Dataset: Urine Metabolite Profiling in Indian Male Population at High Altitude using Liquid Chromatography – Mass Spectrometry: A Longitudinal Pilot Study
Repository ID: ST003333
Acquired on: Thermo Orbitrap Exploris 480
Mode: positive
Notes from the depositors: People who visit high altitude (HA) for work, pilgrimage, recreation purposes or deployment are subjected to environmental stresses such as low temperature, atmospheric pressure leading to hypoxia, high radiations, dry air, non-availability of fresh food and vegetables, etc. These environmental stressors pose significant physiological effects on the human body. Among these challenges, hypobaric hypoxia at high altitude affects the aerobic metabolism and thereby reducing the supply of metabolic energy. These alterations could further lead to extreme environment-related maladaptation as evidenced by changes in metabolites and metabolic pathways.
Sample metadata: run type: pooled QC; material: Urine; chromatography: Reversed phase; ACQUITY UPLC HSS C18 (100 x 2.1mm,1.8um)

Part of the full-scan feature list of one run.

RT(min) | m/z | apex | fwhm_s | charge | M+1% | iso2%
1.84 | 121.065 | 4.6e6 | 6 | 1 | 12 | -
1.84 | 338.013 | 4.5e6 | 8 | - | - | -
1.84 | 306.108 | 4.0e6 | 9 | 1 | 23 | -
1.84 | 184.097 | 3.8e6 | 9 | - | - | -
1.86 | 162.022 | 2.3e7 | 12 | 1 | 7 | 5
1.86 | 137.046 | 7.9e6 | 10 | - | - | -
1.86 | 259.075 | 5.8e6 | 7 | 1 | 9 | -
1.86 | 322.107 | 4.1e6 | 15 | - | - | -
1.86 | 269.088 | 3.4e6 | 8 | - | - | -
1.87 | 121.072 | 1.5e7 | 7 | - | - | -
1.87 | 254.088 | 9.9e6 | 6 | 1 | 11 | -
1.87 | 295.122 | 9.9e6 | 7 | 1 | 13 | -
1.87 | 154.063 | 5.1e6 | 6 | - | - | -
1.87 | 140.071 | 5.0e6 | 8 | - | - | -
1.87 | 227.139 | 3.6e6 | 6 | - | - | -
1.87 | 126.055 | 2.5e6 | 14 | - | - | -
1.89 | 171.088 | 1.1e7 | 6 | 1 | 7 | -
1.89 | 199.083 | 8.0e6 | 6 | 1 | 13 | -
1.89 | 188.128 | 7.1e6 | 8 | - | - | -
1.89 | 224.128 | 6.7e6 | 6 | 1 | 18 | -
1.89 | 284.099 | 4.4e6 | 6 | - | - | -
1.89 | 152.057 | 4.0e6 | 7 | 1 | 16 | -
1.89 | 183.051 | 3.0e6 | 5 | - | - | -
1.89 | 511.142 | 2.4e6 | 5 | - | - | -
1.90 | 215.103 | 2.1e7 | 8 | 1 | 8 | -
1.90 | 212.092 | 2.1e7 | 7 | 1 | 13 | -
1.90 | 166.050 | 2.0e7 | 3 | - | - | -
1.90 | 301.139 | 7.8e6 | 6 | 1 | 16 | -
1.90 | 195.065 | 7.4e6 | 7 | 1 | 9 | -
1.90 | 173.092 | 6.8e6 | 9 | 1 | 10 | -
1.90 | 180.065 | 5.5e6 | 39 | - | - | -
1.90 | 265.085 | 5.1e6 | 13 | - | - | -
1.90 | 155.081 | 4.9e6 | 8 | - | - | -
1.90 | 254.111 | 4.2e6 | 11 | - | - | -
1.90 | 166.086 | 4.1e6 | 6 | - | - | -
1.90 | 348.129 | 3.8e6 | 9 | - | - | -
1.92 | 176.092 | 5.4e6 | 6 | 1 | 10 | 30
1.92 | 153.041 | 3.4e6 | 5 | - | - | -
1.92 | 197.092 | 2.6e6 | 11 | - | - | -
1.94 | 189.123 | 1.5e7 | 5 | - | - | -
